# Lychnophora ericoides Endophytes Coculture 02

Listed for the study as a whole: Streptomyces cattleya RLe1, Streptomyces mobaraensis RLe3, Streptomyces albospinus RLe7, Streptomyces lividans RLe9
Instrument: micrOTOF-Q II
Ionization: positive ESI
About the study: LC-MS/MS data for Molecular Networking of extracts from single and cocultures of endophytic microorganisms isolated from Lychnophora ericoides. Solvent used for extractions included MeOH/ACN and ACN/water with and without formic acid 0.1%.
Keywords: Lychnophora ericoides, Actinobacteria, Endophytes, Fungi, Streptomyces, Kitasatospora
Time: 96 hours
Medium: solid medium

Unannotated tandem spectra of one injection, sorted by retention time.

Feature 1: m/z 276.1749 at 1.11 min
<mz>146.0694 147.0768 148.0804 160.0842 161.0918 162.1003 163.1025 172.0833 173.0913 176.1144 177.1180 188.1144 198.9382 216.9475 219.1192 233.1351 234.9567 252.9655</mz>
<intensity>214 641 60 139 443 999 109 31 128 298 23 189 39 31 83 29 91 20</intensity>

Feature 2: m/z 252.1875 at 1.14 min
<mz>136.0744 149.0811 150.0877 151.0933 163.0947 164.1020 165.1112 175.1297 177.1072 180.9296 191.1237 193.1397 194.1439 198.9353 216.9445 234.9558 235.1568 252.1842</mz>
<intensity>63 188 157 59 504 664 163 75 159 57 91 999 135 210 134 346 54 168</intensity>

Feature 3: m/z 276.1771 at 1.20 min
<mz>144.0888 146.0692 147.0766 148.0789 160.0843 161.0915 162.0999 163.1019 172.0837 173.0906 176.1140 177.1177 188.1133 189.1172 219.1205 233.1356 234.9557</mz>
<intensity>23 238 565 75 134 409 999 97 33 136 260 23 154 21 88 28 39</intensity>

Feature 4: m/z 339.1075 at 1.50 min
<mz>136.0702 223.0653 258.9023 261.0790 262.0790 281.0761 286.2206 293.0762 294.9231 295.9186 297.1342 298.1403 303.1306 304.2282 312.9277 321.0999 322.2448 339.1067</mz>
<intensity>191 68 100 999 152 72 125 96 112 75 488 143 72 80 68 193 89 194</intensity>

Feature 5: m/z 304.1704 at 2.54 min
<mz>160.1169 172.0820 173.0904 174.0939 188.1139 189.1168 245.1320 246.1342 247.1475 304.1661</mz>
<intensity>52 100 466 57 999 93 134 21 30 22</intensity>

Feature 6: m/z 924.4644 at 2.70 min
<mz>209.0426 226.1924 266.0610 309.2284 311.0806 325.2247 342.2499 619.3797 763.3385 860.4299 861.4348 904.4353 905.4380 906.4413 907.4459 920.4264 921.4457 922.4451</mz>
<intensity>30 30 28 34 44 25 32 45 26 72 45 511 243 105 28 31 34 999</intensity>

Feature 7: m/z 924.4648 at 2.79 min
<mz>209.0447 210.1923 266.0646 267.2150 311.0855 327.2428 344.2672 621.4062 819.4196 862.4627 863.4653 864.4509 888.4406 906.4547 907.4568 908.4579 909.4619 924.4690</mz>
<intensity>22 14 15 15 18 17 11 17 13 39 21 11 22 378 170 76 21 999</intensity>

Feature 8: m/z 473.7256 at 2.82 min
<mz>269.2351 322.1989 322.6992 344.2672 370.7043 387.7027 388.2050 401.6981 441.7245 442.2237 442.7263 451.7272 452.2292 455.7087 464.7202 465.2179 465.7224 473.7218</mz>
<intensity>90 164 76 72 88 95 73 150 185 114 152 117 116 84 413 309 118 999</intensity>

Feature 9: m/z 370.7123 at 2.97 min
<mz>227.1281 236.1369 247.1532 262.1165 267.1057 285.1139 318.7079 321.6994 322.6917 330.7060 331.2057 331.6967 339.7107 340.2115 340.7048 352.1917 361.7050 370.7069</mz>
<intensity>131 221 135 130 424 356 201 522 244 999 352 272 719 190 227 155 332 310</intensity>

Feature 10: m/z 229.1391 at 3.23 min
<mz>137.0788 159.1037 171.1026 185.1159 186.1202 187.0959 199.0935 213.1085 214.1157 215.1205 229.1385</mz>
<intensity>20 42 41 91 32 26 39 311 912 114 999</intensity>

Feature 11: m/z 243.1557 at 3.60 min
<mz>136.0729 137.0800 159.1000 168.0904 171.0990 185.1143 186.1200 187.0946 199.0935 213.1088 214.1159 215.1196 228.1317 243.1538</mz>
<intensity>25 24 36 22 55 101 29 47 45 599 999 160 62 559</intensity>

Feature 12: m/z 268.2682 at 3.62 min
<mz>248.2370 250.2581 251.2596 268.2678</mz>
<intensity>29 999 171 244</intensity>

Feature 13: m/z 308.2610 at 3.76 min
<mz>272.2423 273.2468 290.2528 291.2574 308.2643</mz>
<intensity>999 201 206 39 48</intensity>

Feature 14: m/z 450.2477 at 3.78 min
<mz>226.1871 248.1474 296.1615 303.1801 303.6669 320.1458 352.7034 423.7229 424.2345 432.2402 432.7372 433.2374 433.7339 440.2397 441.2442 441.7464 442.2461 442.7421</mz>
<intensity>79 131 66 69 128 186 65 92 80 256 179 96 80 71 999 606 99 90</intensity>

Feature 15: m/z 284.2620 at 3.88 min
<mz>206.8934 215.8922 224.8957 236.2482 249.2255 260.9179 264.2720 265.2767 266.2694 269.9237 270.9208 282.2823</mz>
<intensity>30 40 43 20 34 42 999 327 56 51 22 390</intensity>

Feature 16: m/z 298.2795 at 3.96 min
<mz>148.1178 149.1288 260.2409 261.2423 262.2551 263.2446 264.2441 280.2663 281.2699 298.2764</mz>
<intensity>27 25 152 30 951 543 95 999 184 680</intensity>

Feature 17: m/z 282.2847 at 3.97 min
<mz>236.2415 262.2546 264.2715 265.2746 269.9235 280.2639 282.2821</mz>
<intensity>32 30 999 236 34 25 404</intensity>

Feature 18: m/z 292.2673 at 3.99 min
<mz>262.2539 269.9190 274.2527 276.2726 277.2731 292.2656</mz>
<intensity>76 111 208 415 100 999</intensity>

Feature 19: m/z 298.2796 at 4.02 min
<mz>260.2415 261.2443 262.2563 263.2458 264.2450 280.2665 281.2700 298.2769</mz>
<intensity>123 22 923 467 87 999 183 744</intensity>

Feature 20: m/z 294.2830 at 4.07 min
<mz>233.9098 260.2421 260.9153 262.2543 263.2393 269.9243 274.2587 275.2622 276.2645 278.2897 279.2908 280.2669 294.2820</mz>
<intensity>41 201 38 828 383 68 189 87 54 97 40 999 117</intensity>

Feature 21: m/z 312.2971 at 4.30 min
<mz>248.2412 274.2578 275.2594 276.2724 277.2612 278.2594 294.2821 295.2847 312.2924</mz>
<intensity>21 108 21 918 445 82 999 213 646</intensity>

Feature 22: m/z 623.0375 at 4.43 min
<mz>245.9367 247.9392 267.9406 274.9363 287.9487 289.9459 331.9579 351.9647 371.9655 393.9747 413.9760 415.9782 455.9913 475.9955 477.9962 540.0090 558.0197 623.0352</mz>
<intensity>110 122 96 119 125 135 360 147 101 395 364 131 233 231 378 814 449 999</intensity>

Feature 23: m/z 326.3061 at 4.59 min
<mz>268.9066 288.2697 290.2881 291.2788 292.2769 308.2966 309.3006 326.3063</mz>
<intensity>55 175 999 404 98 817 204 489</intensity>

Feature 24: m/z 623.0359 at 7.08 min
<mz>247.9360 248.9242 288.9346 290.9321 331.9642 340.3580 351.9630 373.9681 393.9725 413.9832 415.9827 455.9903 457.9928 475.9969 477.9902 540.0093 558.0265 623.0363</mz>
<intensity>195 139 167 165 141 383 231 171 477 199 167 219 141 301 322 999 298 767</intensity>

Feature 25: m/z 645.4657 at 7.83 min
<mz>299.2539 577.4775 578.4803 579.4801</mz>
<intensity>41 999 460 118</intensity>

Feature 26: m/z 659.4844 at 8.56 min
<mz>301.2187 591.4969 592.4988 593.5038 655.9503</mz>
<intensity>32 999 394 105 35</intensity>

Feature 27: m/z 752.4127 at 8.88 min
<mz>693.3438 694.3571 695.3433 709.3790 710.3781 711.3754 712.3829 713.3889 731.8080 749.5023 750.5106</mz>
<intensity>114 54 49 999 377 567 184 36 35 49 77</intensity>

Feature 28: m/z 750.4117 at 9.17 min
<mz>681.5009 682.5086 693.3513 694.3490 695.3498 709.3802 710.3826 711.3801 712.3816 746.4980</mz>
<intensity>63 44 101 48 58 999 452 615 107 28</intensity>

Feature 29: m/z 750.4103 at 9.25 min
<mz>653.3166 681.5032 682.5062 693.3493 694.3517 695.3492 709.3821 710.3848 711.3810 712.3824</mz>
<intensity>22 44 24 104 53 66 999 453 526 136</intensity>

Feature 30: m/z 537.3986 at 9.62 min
<mz>537.3923</mz>
<intensity>999</intensity>

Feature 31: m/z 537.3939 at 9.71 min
<mz>369.2059 535.3271 537.3944</mz>
<intensity>8 7 999</intensity>

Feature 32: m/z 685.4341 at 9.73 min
<mz>537.4014 667.4401 685.4388</mz>
<intensity>11 10 999</intensity>

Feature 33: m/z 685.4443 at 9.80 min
<mz>685.4384</mz>
<intensity>999</intensity>

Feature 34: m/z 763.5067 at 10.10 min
<mz>417.2912 439.2683 537.4849 559.4619 560.4689 695.5150 696.5173 697.5175 759.8412 760.1786 760.5167 763.5137</mz>
<intensity>70 44 134 103 53 999 485 139 120 80 58 69</intensity>

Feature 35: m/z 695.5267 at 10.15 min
<mz>417.2915 418.3074 439.2751 537.4843 538.4819 559.4593 560.4597 692.4531 692.6957 692.9473</mz>
<intensity>712 263 286 644 348 999 433 355 613 194</intensity>

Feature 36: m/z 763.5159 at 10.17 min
<mz>537.4855 538.4897 559.4602 560.4608 695.5085 696.5185 697.5156 759.5016 759.8494 760.1793 760.5096 762.0045</mz>
<intensity>70 56 133 54 999 582 127 58 140 151 82 122</intensity>

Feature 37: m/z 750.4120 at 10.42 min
<mz>693.3585 695.3665 709.3877 710.3930 711.3900 712.3954 747.2549 747.5230</mz>
<intensity>99 55 999 432 443 125 61 55</intensity>

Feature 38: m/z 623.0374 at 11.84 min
<mz>245.9407 269.9405 274.9340 287.9496 289.9494 311.9538 331.9579 333.9513 351.9602 393.9703 413.9773 415.9735 455.9897 475.9893 477.9909 540.0076 558.0150 623.0319</mz>
<intensity>146 114 118 152 183 134 301 141 194 367 239 176 258 293 359 822 459 999</intensity>
